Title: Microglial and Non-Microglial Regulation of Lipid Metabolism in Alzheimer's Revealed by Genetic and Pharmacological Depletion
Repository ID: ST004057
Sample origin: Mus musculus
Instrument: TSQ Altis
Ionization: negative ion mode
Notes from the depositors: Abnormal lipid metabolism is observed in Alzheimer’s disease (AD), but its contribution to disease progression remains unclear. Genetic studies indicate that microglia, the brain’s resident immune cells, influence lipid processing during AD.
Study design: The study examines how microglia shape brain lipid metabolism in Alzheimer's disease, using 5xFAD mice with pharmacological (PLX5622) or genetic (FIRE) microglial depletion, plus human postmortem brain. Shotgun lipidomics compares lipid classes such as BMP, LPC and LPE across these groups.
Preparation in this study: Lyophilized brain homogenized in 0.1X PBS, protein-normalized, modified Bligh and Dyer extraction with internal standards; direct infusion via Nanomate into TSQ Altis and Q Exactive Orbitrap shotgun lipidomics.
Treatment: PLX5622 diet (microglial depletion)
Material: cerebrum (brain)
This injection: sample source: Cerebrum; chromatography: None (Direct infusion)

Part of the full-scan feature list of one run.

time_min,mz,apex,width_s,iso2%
0.03,624.9,9.2e3,5,-
0.03,937.9,6.7e3,4,-
0.04,930.8,1.9e4,9,-
0.04,666.1,1.2e4,6,-
0.05,936.6,1.2e4,5,-
0.05,665.2,9.1e3,5,-
0.05,855.6,8.7e3,3,-
0.07,814.2,1.7e4,3,-
0.07,893.0,1.6e4,6,-
0.07,871.1,1.1e4,9,-
0.07,607.2,9.6e3,6,-
0.08,751.8,1.3e4,11,-
0.08,645.0,1.2e4,4,-
0.08,811.6,1.0e4,9,-
0.09,799.0,1.0e4,6,-
0.09,703.1,8.1e3,6,-
0.09,717.5,5.0e3,6,-
0.11,766.0,1.7e4,9,-
0.11,682.0,6.4e3,5,-
0.12,956.6,3.0e4,6,-
0.12,994.8,2.6e4,4,-
0.12,772.9,2.0e4,7,-
0.12,696.0,1.5e4,2,-
0.12,641.1,1.5e4,10,-
0.12,719.7,1.4e4,6,-
0.12,675.4,1.1e4,4,-
0.12,754.8,1.0e4,4,-
0.12,884.1,1.0e4,6,-
0.13,769.0,2.2e4,6,-
0.13,971.6,1.8e4,4,-
0.13,618.7,1.6e4,6,-
0.13,857.9,1.3e4,6,-
0.13,616.0,1.3e4,3,-
0.13,603.0,1.2e4,10,-
0.13,986.2,1.2e4,6,-
0.13,841.3,1.2e4,6,-
0.13,756.9,1.2e4,7,-
0.13,996.9,1.0e4,3,-
0.13,801.6,1.0e4,6,-
0.13,604.3,9.1e3,4,-
0.13,847.4,7.5e3,8,-
0.15,882.6,2.1e4,8,-
0.15,875.5,1.9e4,5,-
0.15,924.9,1.7e4,4,-
0.15,781.0,1.2e4,5,-
0.15,760.6,1.1e4,2,-
0.15,846.1,9.7e3,8,-
0.15,712.5,9.6e3,2,-
0.15,735.0,7.8e3,6,-
0.15,777.7,7.4e3,6,-
0.16,686.2,3.9e4,8,-
0.16,853.6,2.4e4,4,-
0.16,935.5,2.1e4,3,-
0.16,740.9,1.6e4,9,-
0.16,711.9,1.5e4,10,-
0.16,964.3,1.4e4,5,-
0.16,661.8,1.4e4,5,-
0.16,905.5,1.4e4,6,-
0.16,626.0,1.2e4,10,-
0.16,602.2,1.2e4,6,-
0.16,624.0,1.2e4,4,-
0.16,844.1,1.1e4,6,-
0.16,934.7,1.1e4,6,-
0.16,634.7,9.6e3,4,-
0.17,867.9,1.7e4,6,-
0.17,829.1,1.6e4,7,-
0.17,895.2,1.5e4,3,-
0.17,819.9,1.5e4,4,-
0.17,944.0,1.5e4,7,-
0.17,969.8,1.4e4,7,-
0.17,652.3,1.2e4,6,-
0.17,869.3,1.1e4,3,-
0.17,872.1,1.0e4,9,-
0.17,771.8,9.8e3,10,-
0.17,955.8,7.3e3,2,-
0.19,909.0,2.8e4,5,-
0.19,728.9,2.2e4,8,-
0.19,745.1,2.1e4,8,-
0.19,860.3,2.1e4,6,-
0.19,706.2,1.0e4,16,-
0.19,646.9,1.0e4,4,-
0.19,681.8,1.0e4,5,-
0.19,673.2,9.0e3,6,-
0.20,972.7,2.1e4,7,-
0.20,829.8,1.6e4,4,-
0.20,830.6,1.5e4,9,-
0.20,797.9,1.4e4,12,-
0.20,725.6,1.2e4,8,-
0.20,940.0,9.2e3,7,-
0.21,799.0,2.2e4,3,-
0.21,902.2,1.9e4,7,-
0.21,720.4,1.9e4,9,-
0.21,946.1,1.8e4,7,-
0.21,911.2,1.6e4,10,-
0.21,688.3,1.4e4,7,-
0.21,685.7,1.4e4,2,-
0.21,928.7,1.2e4,4,-
0.21,734.2,7.7e3,6,-
0.23,951.3,2.6e4,11,-
0.23,755.2,2.1e4,3,-
